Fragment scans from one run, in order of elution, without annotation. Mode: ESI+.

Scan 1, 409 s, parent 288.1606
  (288.1612,1000)
  (198.1149,136)
  (223.9718,74)
  (218.9730,57)
  (91.0391,56)

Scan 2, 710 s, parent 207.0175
  (115.9641,1000)
  (133.9746,410)
  (184.0016,124)
  (156.9910,82)
  (165.1136,70)
  (165.9909,68)
  (116.9721,60)
  (148.0868,47)
  (190.0972,46)
  (138.9807,44)
  (84.9596,44)
  (166.0977,29)
  (149.0711,29)
  (124.0870,26)
  (80.9479,25)
  (155.9749,24)
  (153.9591,21)

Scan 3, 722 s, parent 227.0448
  (163.0026,1000)
  (84.9598,483)
  (144.9920,282)
  (135.0076,175)
  (116.9971,149)
  (181.0131,128)
  (98.9865,116)
  (161.9695,114)
  (102.9702,114)
  (117.9797,103)
  (101.9862,73)
  (120.9808,59)
  (119.9968,53)
  (116.9719,49)
  (163.9647,47)
  (186.0186,46)
  (119.9751,44)
  (114.9564,42)

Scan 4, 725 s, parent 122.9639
  (79.0180,1000)
  (88.0231,486)
  (56.9652,310)
  (70.0128,162)
  (61.0400,30)

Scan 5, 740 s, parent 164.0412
  (141.0250,1000)
  (84.9598,560)
  (164.0414,415)
  (135.0077,244)
  (116.9971,148)
  (102.9703,144)
  (120.9807,109)
  (61.0401,109)
  (119.9752,102)
  (139.9822,98)
  (139.0292,95)
  (98.9866,90)
  (140.9724,84)
  (118.9675,83)
  (100.0757,69)
  (138.9809,65)
  (113.9638,60)
  (56.9652,55)

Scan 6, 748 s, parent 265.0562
  (163.0026,1000)
  (144.9920,336)
  (177.9671,285)
  (84.9598,157)
  (210.0047,131)
  (181.0131,127)
  (130.0499,121)
  (205.0244,113)
  (195.9778,105)
  (116.9971,69)
  (98.9864,59)
  (134.9613,58)
  (135.0077,51)
  (149.9722,49)
  (90.9478,48)
  (102.9702,43)
  (194.9937,43)
  (101.9862,43)

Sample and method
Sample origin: Homo sapiens
Instrument: Q Exactive
Method: C18 RP-UHPLC, positive mode, Q Exactive
Material: urine
Clinical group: no diabetes, overweight
Title: IIN - Seed Urine Data
Tags: Urine, Diabetes, Human
Repository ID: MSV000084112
